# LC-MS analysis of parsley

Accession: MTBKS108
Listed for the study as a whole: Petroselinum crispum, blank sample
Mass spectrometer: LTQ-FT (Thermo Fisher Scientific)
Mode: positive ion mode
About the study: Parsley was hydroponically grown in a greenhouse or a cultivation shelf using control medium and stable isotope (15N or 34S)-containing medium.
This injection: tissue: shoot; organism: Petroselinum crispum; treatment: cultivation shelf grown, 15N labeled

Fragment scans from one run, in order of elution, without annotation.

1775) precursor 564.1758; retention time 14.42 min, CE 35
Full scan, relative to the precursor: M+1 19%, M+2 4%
peak_mz <- c(546.4138, 545.4210, 489.7505, 465.4675, 392.2543, 381.3597, 368.8320, 361.7437, 361.1140, 360.1984, 352.3448, 314.0529, 313.1940, 309.2203, 301.1610, 247.1827, 220.9944, 200.9652)
I <- c(49, 37, 30, 28, 26, 33, 26, 42, 37, 100, 30, 37, 63, 33, 23, 30, 24, 58)

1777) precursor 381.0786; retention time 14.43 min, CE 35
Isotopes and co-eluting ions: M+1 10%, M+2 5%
peak_mz <- c(363.0937, 350.9998, 344.8581, 335.0197, 334.3655, 321.0509, 319.1438, 303.0985, 293.2137, 291.0695, 290.2319, 264.9029, 260.7883, 246.9518, 219.0471, 201.0254, 176.9674, 155.1919)
I <- c(44, 1, 13, 5, 3, 3, 59, 2, 8, 18, 3, 6, 2, 3, 95, 100, 1, 2)

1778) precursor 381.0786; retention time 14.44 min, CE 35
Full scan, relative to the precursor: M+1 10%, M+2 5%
peak_mz <- c(373.7276, 363.9981, 346.0096, 335.2847, 319.9748, 301.0357, 291.8286, 290.8337, 276.2752, 253.0565, 252.2020, 233.1963, 219.9688, 218.9334, 205.0808, 202.0630, 200.9698, 144.9005)
I <- c(6, 100, 7, 9, 17, 12, 20, 5, 6, 17, 32, 13, 33, 98, 6, 50, 88, 8)

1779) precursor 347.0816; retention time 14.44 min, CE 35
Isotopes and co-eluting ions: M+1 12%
peak_mz <- c(330.2355, 329.1617, 328.3079, 301.2014, 289.1893, 283.1723, 271.1743, 227.0856, 199.0342)
I <- c(1, 100, 12, 3, 1, 2, 39, 4, 2)

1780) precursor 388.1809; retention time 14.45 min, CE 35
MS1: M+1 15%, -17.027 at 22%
peak_mz <- c(379.4345, 371.0042, 370.2513, 368.6599, 343.2817, 326.0298, 325.0282, 322.7213, 314.1675, 285.2487, 282.1543, 219.2743, 208.8794, 204.2572, 165.9698, 162.8697)
I <- c(5, 18, 56, 3, 6, 10, 100, 8, 5, 8, 6, 5, 84, 4, 3, 24)

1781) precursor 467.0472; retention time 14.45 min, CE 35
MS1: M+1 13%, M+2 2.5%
peak_mz <- c(448.9519, 431.0476, 423.1471, 421.4163, 405.0279, 387.1362, 375.0259, 337.2504, 331.2228, 329.1888, 319.1762, 263.1418, 257.0175)
I <- c(74, 19, 1, 1, 27, 4, 100, 11, 1, 2, 2, 1, 1)

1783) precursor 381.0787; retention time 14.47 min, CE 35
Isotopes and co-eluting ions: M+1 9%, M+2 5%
peak_mz <- c(372.0211, 363.1366, 345.0554, 337.2663, 335.1350, 321.0862, 319.0754, 293.1643, 291.0380, 282.8560, 275.1537, 266.1913, 265.0764, 247.1905, 236.8305, 233.0673, 218.9860, 200.9577)
I <- c(1, 57, 4, 2, 3, 5, 44, 7, 28, 3, 1, 1, 2, 2, 1, 1, 100, 95)

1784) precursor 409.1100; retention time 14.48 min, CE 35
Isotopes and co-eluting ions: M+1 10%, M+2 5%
peak_mz <- c(391.1075, 373.1645, 363.0478, 333.1807, 321.0496, 319.1481, 317.0487, 307.2634, 304.1483, 301.0927, 291.0031, 263.0179, 261.0088, 251.0702, 248.9680, 247.1983, 245.0639, 212.9297)
I <- c(100, 5, 29, 16, 8, 6, 15, 10, 7, 5, 6, 7, 18, 5, 5, 8, 5, 6)

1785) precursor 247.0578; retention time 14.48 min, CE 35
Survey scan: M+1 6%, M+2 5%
peak_mz <- c(229.1001, 219.2567, 215.1629, 211.0612, 201.0844, 200.0221, 191.0797, 187.0753, 172.9198, 170.9294, 166.9922, 157.0627, 134.9359, 130.9105, 117.0667, 114.9034, 99.0823, 84.9208)
I <- c(100, 3, 2, 4, 18, 1, 3, 3, 11, 8, 1, 2, 2, 2, 4, 29, 1, 3)

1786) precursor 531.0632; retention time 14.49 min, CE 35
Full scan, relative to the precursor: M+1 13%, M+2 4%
peak_mz <- c(513.1400, 397.0341, 378.9916, 369.0583, 351.1433, 336.8815, 308.9537, 307.0354, 288.9645, 277.0256, 249.0023)
I <- c(1, 100, 1, 17, 8, 8, 6, 24, 3, 15, 2)

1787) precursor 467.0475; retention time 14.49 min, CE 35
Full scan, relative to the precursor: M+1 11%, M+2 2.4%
peak_mz <- c(449.0006, 431.0182, 422.9786, 421.1408, 413.2144, 405.1209, 387.1557, 375.0180, 364.9447, 363.1616, 351.3409, 337.1247, 328.8257, 319.0969)
I <- c(77, 22, 3, 2, 1, 26, 4, 100, 1, 2, 1, 12, 1, 3)

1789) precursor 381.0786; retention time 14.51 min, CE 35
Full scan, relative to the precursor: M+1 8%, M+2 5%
peak_mz <- c(363.0954, 357.3037, 352.1520, 345.0550, 336.1045, 320.9922, 319.0540, 293.1082, 291.0119, 290.0894, 264.7548, 250.9137, 246.9678, 218.9964, 208.9876, 200.9987, 199.1855)
I <- c(50, 1, 2, 12, 2, 6, 27, 1, 13, 2, 1, 1, 5, 100, 1, 79, 1)

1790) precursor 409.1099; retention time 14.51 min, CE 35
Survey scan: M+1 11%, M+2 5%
peak_mz <- c(391.1969, 363.0085, 349.1518, 347.1472, 332.9752, 321.0002, 319.1189, 302.7576, 293.0530, 291.0897, 287.1573, 263.0117, 261.0093, 249.0729, 247.0219, 217.1268, 189.0287, 173.0512)
I <- c(100, 41, 6, 9, 12, 28, 9, 7, 15, 10, 16, 44, 33, 8, 6, 9, 9, 7)

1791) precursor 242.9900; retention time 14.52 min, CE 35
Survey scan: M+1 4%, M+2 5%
peak_mz <- c(234.2195, 225.0893, 215.2023, 198.9789, 197.0482, 181.0939, 169.0674, 159.0981, 152.9634, 144.9823, 129.0607, 127.0206, 117.1222, 100.9179, 99.0784, 84.9278, 70.9485)
I <- c(1, 9, 6, 1, 100, 1, 6, 2, 2, 15, 33, 2, 2, 2, 3, 25, 1)

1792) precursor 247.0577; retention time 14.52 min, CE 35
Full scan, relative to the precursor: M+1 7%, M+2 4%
peak_mz <- c(237.2377, 231.9888, 228.9386, 219.0823, 201.0556, 187.0764, 185.1399, 183.1135, 172.9384, 170.8867, 166.9441, 156.9894, 152.8555, 128.8639, 116.9621, 114.9343, 99.9936, 84.9461)
I <- c(1, 1, 100, 3, 15, 4, 3, 3, 6, 4, 1, 1, 1, 1, 5, 18, 1, 2)

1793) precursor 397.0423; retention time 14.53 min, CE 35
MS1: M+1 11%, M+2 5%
peak_mz <- c(379.0265, 361.0423, 351.0863, 335.0296, 332.9194, 308.9638, 306.8489, 290.9235, 288.9655, 280.9633, 278.8427, 272.8901, 262.9916, 260.9965, 248.9373, 245.0296, 235.1455, 217.1103)
I <- c(88, 9, 54, 72, 4, 10, 100, 3, 8, 40, 2, 9, 60, 46, 47, 3, 5, 3)

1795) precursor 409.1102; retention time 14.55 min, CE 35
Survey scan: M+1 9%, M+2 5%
peak_mz <- c(391.2067, 390.3613, 363.1665, 333.3148, 321.1040, 319.0513, 317.2155, 307.2882, 305.2030, 291.0316, 287.1668, 280.9538, 272.9207, 263.0466, 261.0196, 217.0079, 188.7998, 187.0909)
I <- c(100, 17, 24, 6, 11, 16, 8, 9, 7, 13, 11, 8, 6, 28, 30, 9, 10, 5)

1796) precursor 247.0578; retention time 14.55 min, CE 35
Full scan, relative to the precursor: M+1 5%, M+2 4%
peak_mz <- c(232.0661, 229.0847, 218.2516, 215.0417, 202.9969, 201.0438, 200.0282, 191.0711, 187.0548, 183.1466, 175.1298, 173.0011, 170.9229, 143.0701, 135.0871, 130.9814, 117.0554, 114.9493)
I <- c(6, 100, 2, 2, 2, 13, 2, 2, 4, 2, 3, 4, 11, 2, 3, 4, 3, 21)

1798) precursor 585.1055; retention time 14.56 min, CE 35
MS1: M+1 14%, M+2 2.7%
peak_mz <- c(567.3936, 566.5982, 553.4960, 516.9391, 495.2148, 493.0730, 453.4686, 451.1508, 423.1972, 414.3696, 409.0236, 405.1923, 383.3922, 381.1614, 368.9268, 319.0995, 307.0742, 201.0790)
I <- c(33, 49, 9, 8, 11, 10, 28, 35, 14, 9, 34, 19, 9, 100, 10, 12, 14, 9)

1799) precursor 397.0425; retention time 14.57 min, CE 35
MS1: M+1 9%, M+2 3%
peak_mz <- c(378.9658, 361.0044, 351.1224, 336.9231, 335.1533, 333.0375, 309.0087, 306.8936, 293.1822, 291.0625, 289.0821, 280.9478, 273.0132, 262.9090, 261.0570, 249.0329, 235.1646, 216.9543)
I <- c(86, 7, 48, 3, 55, 4, 11, 100, 3, 5, 7, 33, 9, 50, 41, 41, 5, 2)

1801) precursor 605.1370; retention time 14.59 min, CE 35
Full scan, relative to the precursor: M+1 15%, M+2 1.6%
peak_mz <- c(587.2372, 471.3166, 443.2274, 397.1662)
I <- c(3, 3, 2, 100)

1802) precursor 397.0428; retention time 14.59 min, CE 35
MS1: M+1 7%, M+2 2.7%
peak_mz <- c(378.9424, 361.0653, 360.2806, 351.0331, 336.9895, 335.0206, 333.0004, 308.9229, 306.9571, 290.9612, 289.0744, 280.9836, 280.1934, 272.9784, 262.9485, 261.0183, 248.9998, 235.0804)
I <- c(96, 6, 3, 56, 3, 57, 6, 11, 100, 4, 9, 37, 3, 7, 60, 52, 48, 5)

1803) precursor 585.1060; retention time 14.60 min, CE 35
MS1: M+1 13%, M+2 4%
peak_mz <- c(567.0869, 549.3642, 519.3544, 497.3073, 495.3489, 493.1165, 458.0616, 453.2291, 451.0881, 423.4069, 422.7741, 381.1494, 378.9790, 377.1683, 375.2119, 261.0865, 210.0400, 189.1226)
I <- c(100, 12, 10, 17, 10, 39, 12, 22, 49, 12, 13, 75, 13, 32, 34, 11, 12, 16)

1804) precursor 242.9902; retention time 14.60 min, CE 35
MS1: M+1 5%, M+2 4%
peak_mz <- c(225.1117, 224.0550, 215.2219, 199.1543, 197.0049, 181.0854, 169.0199, 159.0275, 153.0694, 151.0262, 145.0832, 129.1038, 126.9662, 101.0665, 98.9863, 84.9447, 70.9442)
I <- c(6, 2, 6, 4, 100, 1, 4, 3, 1, 1, 16, 29, 2, 1, 4, 23, 1)

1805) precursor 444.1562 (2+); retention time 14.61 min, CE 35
peak_mz <- c(425.5384, 415.4447, 398.1698, 340.0527, 327.4392, 301.7451, 246.2763, 233.9756)
I <- c(44, 36, 100, 45, 33, 45, 33, 23)

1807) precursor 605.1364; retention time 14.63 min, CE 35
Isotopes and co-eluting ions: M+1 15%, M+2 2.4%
peak_mz <- c(471.1299, 425.2170, 397.1406, 379.1928)
I <- c(4, 1, 100, 3)

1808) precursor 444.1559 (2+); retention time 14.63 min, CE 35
peak_mz <- c(416.5085, 398.1295, 339.8509, 307.8663, 296.1904, 281.1224, 231.0391, 190.8816)
I <- c(15, 100, 22, 28, 50, 41, 17, 28)

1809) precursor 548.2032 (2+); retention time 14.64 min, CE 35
peak_mz <- c(524.6029, 512.3857, 503.2661, 450.4206, 443.7025, 422.6261, 398.3104, 391.7531, 385.6082, 376.1604, 362.2913, 361.3296, 340.1400, 325.0743, 309.4938, 229.3769, 220.9449, 200.0384)
I <- c(9, 11, 23, 12, 10, 12, 11, 7, 12, 30, 100, 17, 9, 10, 12, 11, 8, 14)

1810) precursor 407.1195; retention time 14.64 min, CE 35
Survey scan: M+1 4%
peak_mz <- c(392.9709, 389.0607, 373.3618, 370.2009, 363.2445, 347.1924, 344.2860, 341.2054, 327.2127, 319.1393, 305.2558, 303.0992, 302.3629, 288.7256, 279.0511, 255.0739, 245.1238, 215.2424)
I <- c(23, 21, 9, 8, 16, 13, 9, 10, 14, 14, 8, 73, 100, 9, 10, 10, 22, 8)

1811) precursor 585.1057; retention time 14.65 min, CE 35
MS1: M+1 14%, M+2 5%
peak_mz <- c(567.1374, 522.4434, 505.0421, 495.3906, 480.2373, 453.4684, 451.1436, 421.8972, 421.0110, 408.9056, 393.2603, 391.1239, 381.1359, 377.2725, 363.0826, 360.9926, 332.2084, 303.1514)
I <- c(47, 13, 12, 17, 23, 23, 19, 27, 27, 27, 25, 12, 100, 27, 11, 11, 12, 11)

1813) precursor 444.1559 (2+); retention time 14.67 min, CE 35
peak_mz <- c(471.0354, 416.4105, 398.2372, 355.2162, 340.2007, 310.0549, 299.7794, 281.3765)
I <- c(12, 13, 100, 15, 54, 15, 14, 11)

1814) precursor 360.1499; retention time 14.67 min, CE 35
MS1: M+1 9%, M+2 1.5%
peak_mz <- c(343.0092, 342.2278, 341.4157, 324.9701, 314.1840, 302.2169, 283.2859, 277.0735, 246.9381, 216.9429, 197.0082, 143.8642)
I <- c(100, 31, 41, 87, 13, 14, 5, 8, 10, 5, 4, 6)

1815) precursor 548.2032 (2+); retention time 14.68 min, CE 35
peak_mz <- c(529.8258, 516.2241, 499.0440, 449.8062, 431.3311, 376.7747, 366.5360, 362.7083, 362.0551, 309.2908, 296.4631, 281.4294)
I <- c(25, 29, 21, 23, 9, 18, 16, 47, 100, 37, 21, 26)

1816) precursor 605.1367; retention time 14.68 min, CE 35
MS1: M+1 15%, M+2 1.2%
peak_mz <- c(586.8183, 471.2156, 397.1141)
I <- c(2, 5, 100)

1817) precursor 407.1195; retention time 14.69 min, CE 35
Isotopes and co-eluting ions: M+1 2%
peak_mz <- c(389.1565, 386.8561, 384.8678, 371.0558, 363.2834, 326.0237, 319.0072, 303.1068, 302.1937, 297.1620, 291.1068, 258.9798, 254.8344, 245.1210, 235.9091, 215.0950, 199.0361, 116.9336)
I <- c(73, 7, 10, 6, 20, 8, 12, 100, 27, 9, 8, 15, 6, 9, 8, 7, 7, 9)

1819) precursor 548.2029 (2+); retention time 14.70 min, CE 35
peak_mz <- c(711.1620, 587.7444, 515.9965, 480.3320, 456.6614, 449.0457, 443.7643, 400.4412, 398.1996, 383.7908, 377.1726, 371.7493, 362.1873, 354.1740, 309.1928, 296.3201, 221.2742, 176.6596)
I <- c(10, 11, 22, 12, 14, 12, 20, 15, 11, 12, 60, 11, 100, 18, 11, 14, 18, 13)

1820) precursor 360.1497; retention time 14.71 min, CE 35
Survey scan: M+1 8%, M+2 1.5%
peak_mz <- c(343.0491, 342.4233, 324.9030, 316.0841, 315.2424, 312.6807, 302.2222, 289.1217, 276.8980, 198.0136, 180.2212, 149.1786)
I <- c(62, 22, 100, 3, 2, 3, 6, 3, 9, 14, 3, 2)

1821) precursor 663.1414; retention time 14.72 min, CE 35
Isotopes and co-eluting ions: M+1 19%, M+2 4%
peak_mz <- c(501.2072, 455.1650, 437.0417, 419.2747, 397.0746, 393.0930, 323.1437, 320.9943)
I <- c(3, 100, 4, 1, 1, 2, 2, 2)

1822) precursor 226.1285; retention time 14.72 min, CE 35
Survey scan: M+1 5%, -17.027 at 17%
peak_mz <- c(208.8449, 208.2366, 190.9054, 180.0263, 162.9219)
I <- c(100, 15, 1, 3, 11)

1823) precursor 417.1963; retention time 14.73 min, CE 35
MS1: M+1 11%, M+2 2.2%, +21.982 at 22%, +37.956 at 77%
peak_mz <- c(407.4678, 399.0868, 380.2639, 370.9323, 357.2583, 320.6889, 314.8891, 313.0768, 312.0173, 277.1373, 255.2534, 236.1710, 213.0573, 199.2538)
I <- c(9, 100, 9, 9, 8, 28, 17, 8, 14, 16, 11, 8, 23, 10)

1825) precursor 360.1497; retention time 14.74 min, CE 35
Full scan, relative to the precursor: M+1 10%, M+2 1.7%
peak_mz <- c(350.8408, 342.9037, 342.2085, 330.2388, 324.8753, 315.7732, 305.1035, 302.2086, 298.3719, 288.9491, 270.0077, 261.1915, 256.2527, 245.3093, 231.1350, 198.0920, 196.9186, 126.9312)
I <- c(5, 100, 10, 5, 94, 10, 3, 3, 4, 4, 4, 3, 9, 8, 3, 4, 6, 5)

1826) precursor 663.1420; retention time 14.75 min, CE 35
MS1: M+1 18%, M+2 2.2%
peak_mz <- c(455.0869, 437.1637)
I <- c(100, 5)

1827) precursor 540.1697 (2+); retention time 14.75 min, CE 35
peak_mz <- c(517.1730, 512.4260, 450.0552, 423.1322, 411.2789, 406.3243, 335.2627, 307.1773)
I <- c(66, 42, 80, 52, 47, 42, 100, 57)

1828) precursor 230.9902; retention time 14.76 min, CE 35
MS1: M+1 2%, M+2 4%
peak_mz <- c(216.2655, 213.0685, 212.1342, 202.8845, 186.9182, 184.9901, 183.9443, 171.0527, 168.8701, 168.0173, 158.9827, 142.9712, 127.0636, 124.9741, 114.9246, 85.9249, 84.9548, 70.9576)
I <- c(2, 17, 8, 2, 1, 9, 6, 13, 2, 1, 1, 100, 5, 8, 6, 2, 3, 20)

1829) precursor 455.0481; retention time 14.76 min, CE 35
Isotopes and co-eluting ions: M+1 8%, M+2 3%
peak_mz <- c(437.0450, 419.1298, 409.1652, 393.0566, 391.1896, 367.0797, 351.1532, 349.0710, 323.1459, 320.9964, 319.0544, 307.1108, 303.0430, 263.0725)
I <- c(100, 11, 2, 7, 1, 1, 2, 15, 1, 2, 2, 3, 1, 2)

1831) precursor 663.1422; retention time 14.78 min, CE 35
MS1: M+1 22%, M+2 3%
peak_mz <- c(565.0222, 455.1796, 454.4488, 453.3979, 437.1193, 321.0635)
I <- c(1, 100, 14, 2, 6, 1)

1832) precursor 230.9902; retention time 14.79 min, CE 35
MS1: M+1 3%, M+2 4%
peak_mz <- c(216.0242, 213.1245, 212.1227, 203.2242, 184.9086, 183.9732, 171.0104, 167.8202, 159.0493, 143.0002, 140.8162, 136.9590, 125.0148, 114.9196, 110.9731, 99.0364, 85.0534, 70.9412)
I <- c(5, 19, 6, 3, 5, 7, 8, 2, 2, 100, 1, 1, 9, 6, 2, 1, 4, 16)

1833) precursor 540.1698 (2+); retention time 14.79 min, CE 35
peak_mz <- c(521.3799, 421.0298, 410.0424, 391.6706, 218.2207)
I <- c(65, 69, 62, 62, 100)

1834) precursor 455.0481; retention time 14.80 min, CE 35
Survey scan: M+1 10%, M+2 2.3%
peak_mz <- c(437.0945, 419.1513, 409.1543, 393.0645, 391.1186, 367.1107, 351.1434, 349.0861, 323.0834, 321.0686, 319.1396, 307.0101, 303.1394, 262.9745)
I <- c(100, 11, 2, 7, 2, 1, 4, 16, 1, 2, 3, 3, 1, 2)

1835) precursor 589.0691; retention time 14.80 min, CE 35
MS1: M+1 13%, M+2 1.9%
peak_mz <- c(571.0121, 544.1428, 427.0422, 425.8446, 409.0349, 397.0656, 391.1604, 373.0936, 366.9405, 347.1806, 336.8931, 318.9531, 307.0056, 303.1191, 289.0901, 277.0087)
I <- c(6, 4, 100, 4, 59, 24, 13, 2, 23, 1, 9, 4, 20, 1, 1, 11)

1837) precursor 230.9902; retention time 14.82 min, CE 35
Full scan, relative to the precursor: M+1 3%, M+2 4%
peak_mz <- c(216.1822, 213.0537, 212.2293, 207.0653, 203.1566, 186.9364, 185.0702, 183.8954, 182.0236, 170.9872, 156.8753, 143.0307, 142.0210, 141.1154, 124.9530, 115.0059, 85.0481, 71.0054)
I <- c(2, 15, 6, 2, 3, 2, 11, 4, 2, 7, 2, 100, 1, 2, 5, 5, 8, 20)

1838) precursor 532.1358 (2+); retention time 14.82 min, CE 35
peak_mz <- c(434.0687)
I <- c(100)

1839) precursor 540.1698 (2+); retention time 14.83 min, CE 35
peak_mz <- c(530.3484, 449.9651, 435.1120, 426.3100, 360.2856, 335.9443)
I <- c(83, 66, 100, 91, 91, 100)

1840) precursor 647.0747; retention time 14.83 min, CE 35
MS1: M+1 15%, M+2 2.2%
peak_mz <- c(455.1498, 454.3021, 439.1497, 438.5292, 437.1178, 421.0119, 402.9949, 348.9965)
I <- c(48, 5, 100, 14, 4, 9, 3, 1)

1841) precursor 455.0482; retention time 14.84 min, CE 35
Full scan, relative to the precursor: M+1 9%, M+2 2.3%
peak_mz <- c(437.0606, 419.1567, 409.1507, 393.0904, 391.0765, 367.0716, 351.0962, 349.0446, 323.1414, 321.1203, 319.0958, 307.0346, 263.0531)
I <- c(100, 11, 2, 7, 2, 2, 4, 14, 1, 2, 2, 2, 2)

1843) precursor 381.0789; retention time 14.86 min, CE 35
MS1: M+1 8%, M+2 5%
peak_mz <- c(363.0607, 345.1715, 335.9505, 335.1427, 319.1896, 277.2756, 249.1214, 247.0783, 244.1205, 243.0117, 219.0456, 204.0099, 201.0085, 189.2294, 183.1803)
I <- c(49, 5, 21, 1, 3, 3, 1, 2, 2, 1, 98, 2, 100, 1, 1)

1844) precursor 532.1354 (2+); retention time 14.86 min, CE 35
peak_mz <- c(470.1477)
I <- c(100)

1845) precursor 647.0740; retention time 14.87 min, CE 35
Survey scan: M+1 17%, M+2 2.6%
peak_mz <- c(455.1396, 453.9085, 439.0260, 437.4108, 421.0109, 403.1083)
I <- c(50, 2, 100, 2, 7, 2)

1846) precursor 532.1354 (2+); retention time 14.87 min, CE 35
peak_mz <- c(854.4502, 514.4339, 513.2589, 402.1666, 371.1467, 340.3331, 323.1877, 303.1252, 282.2246)
I <- c(22, 100, 18, 37, 38, 16, 56, 18, 20)

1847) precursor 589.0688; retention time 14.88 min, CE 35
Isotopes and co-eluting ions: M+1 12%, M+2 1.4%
peak_mz <- c(571.1635, 570.4089, 544.0959, 498.9723, 427.1695, 409.1091, 407.8787, 397.0708, 396.0856, 391.0873, 373.0910, 367.0591, 336.8867, 319.0761, 307.1049, 303.0389, 289.0509, 277.0396)
I <- c(7, 1, 5, 1, 100, 68, 1, 28, 1, 15, 2, 26, 10, 6, 24, 2, 2, 14)
